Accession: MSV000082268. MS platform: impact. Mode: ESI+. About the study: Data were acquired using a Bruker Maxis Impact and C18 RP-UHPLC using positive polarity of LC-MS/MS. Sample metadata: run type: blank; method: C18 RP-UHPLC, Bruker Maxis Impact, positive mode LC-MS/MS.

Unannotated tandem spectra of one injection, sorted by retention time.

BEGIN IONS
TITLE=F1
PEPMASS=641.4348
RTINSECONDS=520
117.0903 3
186.1255 1
283.2649 7
284.2654 3
311.2951 5
389.2502 2
619.4056 2
638.4235 1
638.6068 2
641.4354 100
END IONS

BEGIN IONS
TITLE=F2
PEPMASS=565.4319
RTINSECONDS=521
267.2691 25
339.1983 25
341.3044 74
356.2110 22
357.2106 52
375.2202 38
413.2365 21
430.2491 59
431.2472 100
432.2506 27
END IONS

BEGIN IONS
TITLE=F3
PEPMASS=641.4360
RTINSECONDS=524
283.2627 12
284.2648 4
311.2953 7
389.2507 3
447.2910 3
638.6083 3
639.6162 3
641.4363 100
END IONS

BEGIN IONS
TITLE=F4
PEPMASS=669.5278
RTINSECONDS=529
283.2627 23
311.3000 14
339.2314 42
340.2335 12
507.4205 23
508.4211 21
583.4124 9
651.5222 8
654.4937 7
669.5247 100
END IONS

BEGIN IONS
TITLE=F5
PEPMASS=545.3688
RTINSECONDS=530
157.1215 2
542.5676 21
543.5679 16
545.3674 100
END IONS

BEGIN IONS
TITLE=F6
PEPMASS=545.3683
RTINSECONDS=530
157.1224 1
524.3453 2
542.5676 15
543.5687 15
545.3684 100
END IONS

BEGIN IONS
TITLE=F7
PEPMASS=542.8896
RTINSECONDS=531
157.1204 100
371.2422 36
429.2849 32
END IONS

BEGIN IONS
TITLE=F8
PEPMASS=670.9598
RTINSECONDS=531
117.0906 5
311.2949 3
339.2264 11
340.2361 3
507.4144 13
508.4094 4
583.4370 3
653.4952 2
668.6231 2
670.9585 100
END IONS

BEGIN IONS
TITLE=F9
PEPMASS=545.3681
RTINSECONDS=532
99.0804 1
157.1220 1
289.1320 1
524.3457 1
524.8479 1
525.3451 1
542.3637 1
542.5682 10
543.5691 6
545.3679 100
END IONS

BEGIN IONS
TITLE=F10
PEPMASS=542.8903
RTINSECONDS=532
115.0743 30
157.1207 100
371.2332 37
524.3469 63
524.8414 31
540.5436 33
END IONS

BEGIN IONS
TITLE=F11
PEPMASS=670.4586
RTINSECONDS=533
117.0929 3
175.1354 1
283.2651 1
311.2992 2
339.2292 6
447.2941 1
507.4180 7
508.4172 3
653.4956 2
670.4572 100
END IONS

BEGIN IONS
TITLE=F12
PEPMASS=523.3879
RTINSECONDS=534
507.4218 100
521.3106 77
END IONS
